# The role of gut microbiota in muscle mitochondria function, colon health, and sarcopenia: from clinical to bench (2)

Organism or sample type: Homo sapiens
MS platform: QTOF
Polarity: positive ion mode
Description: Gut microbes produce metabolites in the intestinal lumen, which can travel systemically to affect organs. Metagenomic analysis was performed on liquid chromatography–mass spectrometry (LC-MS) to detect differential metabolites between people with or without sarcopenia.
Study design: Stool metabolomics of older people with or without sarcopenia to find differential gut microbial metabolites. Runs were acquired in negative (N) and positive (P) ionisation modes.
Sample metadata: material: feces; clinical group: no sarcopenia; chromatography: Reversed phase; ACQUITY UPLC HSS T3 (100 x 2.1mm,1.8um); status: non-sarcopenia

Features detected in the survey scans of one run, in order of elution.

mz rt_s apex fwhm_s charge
291.173 174 9.7e2 4 -
168.113 174 5.5e2 4 -
81.033 174 4.8e2 45 -
296.135 174 4.4e2 2 -
237.110 174 4.4e2 30 -
272.089 175 6.2e2 2 -
335.196 175 5.2e2 2 -
94.041 175 3.6e2 42 -
104.070 175 1.0e3 3 -
255.122 175 4.4e2 47 -
216.123 175 3.3e2 2 -
84.045 175 2.7e2 2 -
475.239 175 2.2e2 2 -
171.092 176 1.6e3 4 -
315.167 176 8.1e2 7 -
323.196 176 7.7e2 7 -
95.049 176 6.9e2 52 -
160.076 176 5.1e2 3 -
145.085 176 5.0e2 3 -
172.097 176 4.4e2 2 -
93.070 176 4.2e2 34 -
285.125 176 3.9e2 2 -
331.165 176 3.7e2 2 -
337.185 176 3.4e2 2 -
159.993 176 3.3e2 8 -
169.078 176 1.4e3 5 -
366.170 176 1.0e3 3 -
224.092 176 8.0e2 3 -
210.160 176 6.7e2 4 -
187.180 176 3.0e2 2 -
130.064 176 3.0e2 6 -
239.138 177 1.1e3 4 -
231.170 177 5.4e2 4 -
130.087 177 3.7e2 8 -
271.114 177 3.1e2 6 -
162.055 177 7.0e2 3 -
195.101 177 6.4e2 36 -
166.087 177 5.2e2 2 -
243.120 177 3.4e2 2 -
400.123 178 9.4e2 3 -
158.979 178 7.7e2 3 -
440.116 178 6.4e2 3 -
218.175 178 4.2e2 6 -
139.075 178 3.5e2 8 -
336.228 179 9.5e2 4 -
271.238 179 6.5e2 3 -
329.150 179 3.7e2 3 -
198.075 179 3.5e2 4 -
126.022 179 3.1e2 5 -
174.113 179 1.6e3 3 -
196.094 179 1.2e3 3 -
156.102 179 1.0e3 4 -
90.056 179 8.7e2 3 -
251.128 179 3.7e2 9 -
317.187 179 3.5e2 2 -
313.161 179 2.7e2 3 -
273.217 180 1.3e3 7 -
371.196 180 3.7e2 4 -
235.095 180 3.2e2 12 -
204.113 180 1.3e3 3 -
316.186 180 5.3e2 4 -
98.962 180 3.3e2 2 -
241.106 180 2.6e2 3 -
126.091 181 7.5e2 3 -
433.204 181 6.1e2 2 -
340.211 181 4.9e2 2 -
428.247 181 4.7e2 2 -
522.198 181 4.4e2 2 -
326.171 181 4.3e2 2 -
306.181 181 5.4e2 2 -
107.049 181 5.2e2 9 -
136.923 181 2.6e2 4 -
223.044 182 1.3e3 3 -
209.117 182 1.1e3 18 -
227.127 182 8.5e2 22 -
283.166 182 7.0e2 2 -
95.086 182 6.9e2 8 -
113.986 182 6.2e2 3 -
183.101 182 5.4e2 15 -
309.132 182 5.0e2 15 -
109.064 182 4.8e2 42 -
145.065 182 4.7e2 2 -
273.123 182 4.0e2 2 -
512.318 182 3.7e2 2 -
217.155 182 1.5e3 3 -
113.097 182 1.3e3 3 -
269.138 182 7.5e2 8 -
146.117 182 6.6e2 6 -
249.111 182 5.4e2 19 -
195.101 182 5.0e2 15 -
264.070 182 4.8e2 2 -
283.065 182 4.8e2 3 -
373.243 182 4.4e2 12 -
304.166 182 4.2e2 4 -
336.191 182 3.6e2 4 -
111.044 182 2.9e2 3 -
267.121 183 9.4e2 22 -
513.234 183 4.8e2 3 -
253.143 183 4.4e2 16 -
350.171 183 4.3e2 2 -
